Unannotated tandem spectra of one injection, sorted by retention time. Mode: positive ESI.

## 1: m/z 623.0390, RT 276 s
623.033 100
540.006 91
477.990 28
558.017 28
393.970 16
455.988 14
475.995 12
413.977 11
415.974 10
541.006 8

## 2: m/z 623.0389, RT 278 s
623.031 100
540.006 93
477.989 33
558.016 30
393.970 20
475.993 18
455.987 16
415.973 12
541.009 11
413.976 10

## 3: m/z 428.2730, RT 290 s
355.263 100
356.269 20
373.273 15
337.251 11
207.134 6
319.240 6
241.197 6
107.086 6
223.093 6
374.274 5

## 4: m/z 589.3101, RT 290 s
465.225 100
464.216 96
466.230 66
421.232 28
589.303 28
348.206 24
392.198 15
467.239 11
422.240 11
406.212 10

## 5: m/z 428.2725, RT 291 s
355.263 100
373.275 24
356.266 19
374.275 14
207.142 11
413.265 10
159.120 9
221.154 9
138.068 8
191.110 8

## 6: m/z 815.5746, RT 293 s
389.269 100
407.278 68
371.255 51
355.260 28
353.245 24
390.275 15
373.271 14
372.257 13
408.280 11
356.277 8

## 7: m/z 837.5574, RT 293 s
429.261 100
431.275 53
432.282 23
430.266 22
447.269 16
449.290 7
448.283 4
443.182 4
377.371 3
107.971 3

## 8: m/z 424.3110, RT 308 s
353.247 100
335.237 60
245.155 41
354.249 39
371.260 38
271.169 34
317.226 30
409.204 27
253.158 22
336.243 20

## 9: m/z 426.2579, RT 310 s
353.247 100
335.236 29
371.260 28
354.251 25
389.268 16
372.262 12
245.155 11
408.242 11
336.237 10
271.172 9

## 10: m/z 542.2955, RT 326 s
162.112 100
505.201 15
447.248 14
465.252 11
507.203 9
163.112 9
137.057 6
509.212 5
431.280 5
209.075 5

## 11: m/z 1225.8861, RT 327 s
817.582 100
818.584 54
373.275 40
819.589 15
799.574 13
355.264 11
374.277 10
391.283 5
800.578 5
356.266 3

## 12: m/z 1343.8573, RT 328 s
839.565 100
840.568 49
841.570 12
431.275 3
842.573 3
1247.844 1
837.546 1

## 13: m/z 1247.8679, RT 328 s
839.564 100
840.567 56
431.276 28
841.570 17
818.586 10
426.320 8
817.583 6
427.325 6
432.282 6
842.569 5

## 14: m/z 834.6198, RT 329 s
431.276 100
373.274 30
355.263 19
426.320 17
429.260 12
432.281 10
374.276 10
449.281 6
356.267 4
427.322 4

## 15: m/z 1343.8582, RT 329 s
839.564 100
840.568 64
841.569 21
837.556 3

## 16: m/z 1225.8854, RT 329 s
817.583 100
818.582 72
373.273 68
799.570 25
819.584 22
355.262 20
391.287 13
374.267 11
270.950 7
1223.601 7

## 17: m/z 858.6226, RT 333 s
414.301 100
432.310 55
415.301 24
450.320 16
433.313 12
451.325 10
494.290 7
175.155 7
158.081 6
434.323 5

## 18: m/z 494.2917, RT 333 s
494.285 100
447.243 8
458.327 4
453.257 4
492.328 3
123.040 3
197.080 3
250.115 3
270.141 3
465.247 3

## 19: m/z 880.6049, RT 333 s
472.301 100
473.304 49
494.286 18
488.263 16
474.310 11
414.296 10
489.273 9
506.272 7
573.327 5

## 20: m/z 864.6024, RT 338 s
472.304 100
473.307 22
473.239 13
474.311 6
415.286 5
823.537 5
475.243 4
474.247 4
449.258 4
824.543 4

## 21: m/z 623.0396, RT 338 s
623.030 100
540.006 72
477.988 24
558.016 23
475.992 10
455.989 8
541.002 7
393.973 7
415.971 6
413.979 6

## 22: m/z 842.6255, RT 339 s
414.300 100
432.310 30
450.321 24
415.305 23
451.323 10
433.315 8
416.308 5
339.271 5
340.278 2
452.324 2

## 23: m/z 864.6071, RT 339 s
472.304 100
473.308 29
473.240 14
474.311 7
415.282 6
475.244 5
823.541 4
824.540 4
474.245 3
416.279 3

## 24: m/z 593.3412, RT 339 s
180.101 100
303.170 52
181.104 17
304.174 12
343.168 9
468.245 7
469.253 7
344.173 4
345.176 4
124.075 4

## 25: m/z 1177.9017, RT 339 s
357.278 100
375.289 45
358.281 20
359.284 11
376.290 9
749.572 8
767.583 7
415.280 4
373.267 4
750.578 4

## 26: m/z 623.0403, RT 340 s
623.031 100
540.007 99
477.988 33
558.016 27
475.996 22
393.972 15
455.989 15
415.972 13
541.005 11
413.978 9

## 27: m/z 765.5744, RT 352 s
357.279 100
373.274 70
355.262 48
391.285 47
358.282 27
356.266 20
374.280 19
337.253 17
339.271 11
392.286 8

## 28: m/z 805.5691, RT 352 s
413.266 100
415.281 85
414.269 26
416.285 20
417.286 4
357.282 3
355.263 2
431.281 2
373.273 1
374.277 1

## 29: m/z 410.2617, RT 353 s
355.262 100
337.250 52
373.273 41
357.278 40
356.266 40
358.285 15
374.275 14
261.181 13
161.132 12
338.260 11

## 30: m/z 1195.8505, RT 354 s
415.282 100
413.267 29
805.555 28
416.285 24
806.564 14
803.542 9
414.271 7
804.556 5
807.568 5
417.285 4

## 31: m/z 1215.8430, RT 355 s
823.540 100
824.546 45
821.525 27
825.542 20
822.531 17
827.543 12
828.556 10
1215.830 9
829.546 8
1213.808 5

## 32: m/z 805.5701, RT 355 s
415.282 100
413.266 90
416.285 29
414.268 25
417.288 4
357.275 3
431.277 2
410.760 2
375.289 1
433.294 1

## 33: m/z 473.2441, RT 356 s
435.245 100
413.265 46
436.252 18
447.242 16
429.233 14
437.262 12
414.267 12
82.945 11
415.286 9
80.947 8

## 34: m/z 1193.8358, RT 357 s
413.265 100
803.544 93
804.548 58
414.268 25
805.552 19
806.559 3
415.282 3
431.282 3
438.840 1
807.530 1

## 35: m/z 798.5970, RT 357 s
413.266 100
391.284 17
414.269 11
373.273 9
392.286 5
605.396 4
410.258 3
355.263 3
374.276 3
605.897 2

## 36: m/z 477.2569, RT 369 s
449.256 100
431.248 73
432.255 37
413.234 33
395.225 32
450.259 12
467.272 12
357.279 7
414.238 7
451.264 6

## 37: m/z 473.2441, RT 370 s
449.255 100
431.249 78
467.274 34
413.236 21
80.949 18
432.249 18
450.259 12
82.944 8
123.041 6
181.083 6

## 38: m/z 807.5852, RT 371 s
415.282 100
416.284 25
433.293 15
357.278 12
434.296 4
417.290 4
358.283 3
805.531 2
449.260 1

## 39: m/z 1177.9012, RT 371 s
357.279 100
375.289 39
785.593 24
358.281 24
786.598 12
376.292 11
393.301 8
749.572 5
787.601 4
359.286 3

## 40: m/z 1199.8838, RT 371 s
415.282 100
807.576 28
416.285 25
808.577 16
433.293 13
809.586 5
611.430 5
417.287 4
434.296 3
611.929 3

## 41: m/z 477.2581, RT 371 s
449.255 100
431.246 95
413.234 39
450.261 24
395.226 19
467.270 14
432.254 10
414.235 10
396.229 7
82.945 5

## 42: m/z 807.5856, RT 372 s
415.282 100
416.284 27
433.291 11
417.288 5
357.278 5
434.296 5
358.283 3

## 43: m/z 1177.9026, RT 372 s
357.279 100
375.289 33
358.282 22
785.588 18
786.597 11
376.292 9
393.300 5
359.286 5
749.576 4
787.600 4

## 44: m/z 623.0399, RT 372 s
623.032 100
540.004 89
477.988 28
558.019 26
475.993 13
393.972 12
455.990 11
413.978 8
415.967 7
331.958 5

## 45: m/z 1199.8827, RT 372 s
415.282 100
416.283 30
807.571 29
808.577 24
433.292 14
809.590 5
155.074 5
434.296 3
611.434 3
807.491 3

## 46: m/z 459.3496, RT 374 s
415.280 100
416.285 47
434.294 19
417.289 13
419.210 9
165.090 9
395.213 9
433.290 8
357.280 8
413.236 7

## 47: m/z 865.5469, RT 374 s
473.239 100
475.236 51
474.245 28
476.240 9
437.265 8
80.950 6
415.275 6
471.304 5
477.207 3
469.203 3

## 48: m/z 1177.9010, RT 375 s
785.593 100
357.279 72
786.597 52
375.289 35
358.282 19
787.600 15
767.583 10
376.293 9
393.300 7
768.586 5

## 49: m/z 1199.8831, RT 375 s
807.575 100
415.282 69
808.579 52
416.286 18
809.582 15
433.293 7
417.289 3
810.584 3
434.296 2
608.421 2

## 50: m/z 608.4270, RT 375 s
357.279 100
358.282 24
608.419 9
449.258 8
412.272 8
431.246 6
421.278 5
412.773 5
339.270 5
359.287 4

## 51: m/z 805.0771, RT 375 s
415.282 100
416.285 21
608.419 11
433.292 10
608.921 8
609.421 4
357.279 3
417.287 3
434.295 2
410.326 2

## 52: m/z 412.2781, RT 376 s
357.278 100
358.283 20
149.132 8
261.188 7
215.178 7
229.196 7
195.137 7
247.169 7
243.208 7
221.153 7

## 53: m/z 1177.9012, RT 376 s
785.593 100
357.279 76
786.597 50
375.289 38
358.282 19
787.600 15
767.583 10
376.293 9
393.300 7
768.586 5

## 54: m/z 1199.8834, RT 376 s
807.575 100
415.282 71
808.578 48
416.286 18
809.582 14
433.293 8
417.287 3
810.584 2
434.297 1
608.421 1

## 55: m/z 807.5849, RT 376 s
415.282 100
416.285 28
433.293 10
357.279 6
417.288 4
434.296 2
608.420 2
608.919 2
358.281 2

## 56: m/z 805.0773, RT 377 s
415.282 100
416.286 21
608.419 10
433.292 9
608.922 8
357.280 4
609.423 3
417.289 3
434.296 2
410.327 2

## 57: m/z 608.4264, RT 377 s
357.279 100
358.282 26
608.421 9
412.273 7
449.254 6
431.249 5
403.272 5
450.260 4
359.284 4
403.771 4

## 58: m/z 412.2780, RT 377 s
357.279 100
358.281 20
397.310 8
339.271 7
215.177 7
221.154 6
181.121 6
321.258 6
163.147 5
247.171 5

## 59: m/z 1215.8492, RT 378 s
823.540 100
824.543 48
829.559 18
825.543 15
431.254 5
830.556 4
826.539 3
1215.836 3
827.538 2
383.326 2

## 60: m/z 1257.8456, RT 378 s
473.240 100
475.239 33
865.530 29
474.245 22
866.535 14
867.540 11
476.238 7
868.537 6
829.556 3
830.567 3

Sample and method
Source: Homo sapiens
Instrument: maXis
Clinical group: Crohn's disease
Material: feces
Project: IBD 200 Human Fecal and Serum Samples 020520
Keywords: human, fecal, IBD
